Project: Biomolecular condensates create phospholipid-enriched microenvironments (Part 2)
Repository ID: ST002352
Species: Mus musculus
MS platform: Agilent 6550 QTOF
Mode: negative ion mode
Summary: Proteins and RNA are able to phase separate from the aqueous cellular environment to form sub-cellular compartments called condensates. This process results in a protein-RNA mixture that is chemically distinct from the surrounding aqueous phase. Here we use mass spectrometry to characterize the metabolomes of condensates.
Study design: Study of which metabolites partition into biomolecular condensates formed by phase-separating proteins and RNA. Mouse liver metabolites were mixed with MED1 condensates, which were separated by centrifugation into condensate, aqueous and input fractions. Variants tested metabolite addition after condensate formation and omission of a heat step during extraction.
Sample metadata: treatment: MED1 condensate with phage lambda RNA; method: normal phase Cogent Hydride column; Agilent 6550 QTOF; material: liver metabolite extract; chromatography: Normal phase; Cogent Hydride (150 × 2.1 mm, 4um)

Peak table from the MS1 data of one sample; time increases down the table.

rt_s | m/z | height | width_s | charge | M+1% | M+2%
186 | 431.097 | 2.0e4 | 11 | - | - | -
187 | 185.010 | 3.7e4 | 19 | - | - | -
187 | 88.004 | 1.8e4 | 11 | - | - | -
188 | 196.905 | 2.2e4 | 28 | - | - | -
188 | 385.002 | 1.8e4 | 26 | - | - | -
189 | 184.995 | 4.2e4 | 19 | - | - | -
189 | 468.994 | 2.5e4 | 44 | - | - | -
193 | 149.046 | 2.9e4 | 11 | - | - | -
196 | 301.005 | 3.0e4 | 15 | - | - | -
196 | 223.024 | 2.2e4 | 10 | - | - | -
197 | 621.299 | 2.3e4 | 10 | - | - | -
199 | 911.378 | 1.9e4 | 9 | - | - | -
201 | 369.007 | 2.6e4 | 148 | - | - | -
201 | 352.052 | 2.4e4 | 66 | - | - | -
203 | 88.004 | 2.2e4 | 16 | - | - | -
204 | 289.278 | 3.3e4 | 6 | - | - | -
207 | 294.890 | 3.8e4 | 36 | - | - | -
207 | 154.949 | 3.2e4 | 34 | - | - | -
207 | 158.106 | 3.5e4 | 44 | - | - | -
207 | 312.901 | 2.3e4 | 18 | - | - | -
207 | 215.068 | 2.1e4 | 14 | - | - | -
208 | 80.965 | 3.9e4 | 14 | - | - | -
208 | 311.902 | 2.9e4 | 24 | - | - | -
208 | 332.174 | 2.6e4 | 29 | - | - | -
209 | 333.037 | 4.5e4 | 86 | - | - | -
209 | 146.042 | 2.9e4 | 32 | - | - | -
210 | 246.941 | 2.3e4 | 16 | - | - | -
211 | 123.545 | 2.4e4 | 17 | - | - | -
213 | 337.078 | 2.3e4 | 5 | - | - | -
213 | 302.996 | 2.1e4 | 11 | - | - | -
214 | 255.233 | 3.4e4 | 36 | - | - | -
215 | 343.082 | 2.7e4 | 7 | - | - | -
215 | 143.082 | 2.4e4 | 21 | - | - | -
216 | 335.049 | 4.1e4 | 20 | - | - | -
217 | 283.264 | 2.9e4 | 32 | - | - | -
220 | 303.035 | 4.4e4 | 11 | - | - | -
221 | 151.013 | 2.9e4 | 5 | - | - | -
222 | 911.379 | 3.0e4 | 14 | - | - | -
227 | 105.019 | 3.5e4 | 11 | - | - | -
228 | 533.102 | 2.5e4 | 7 | - | - | -
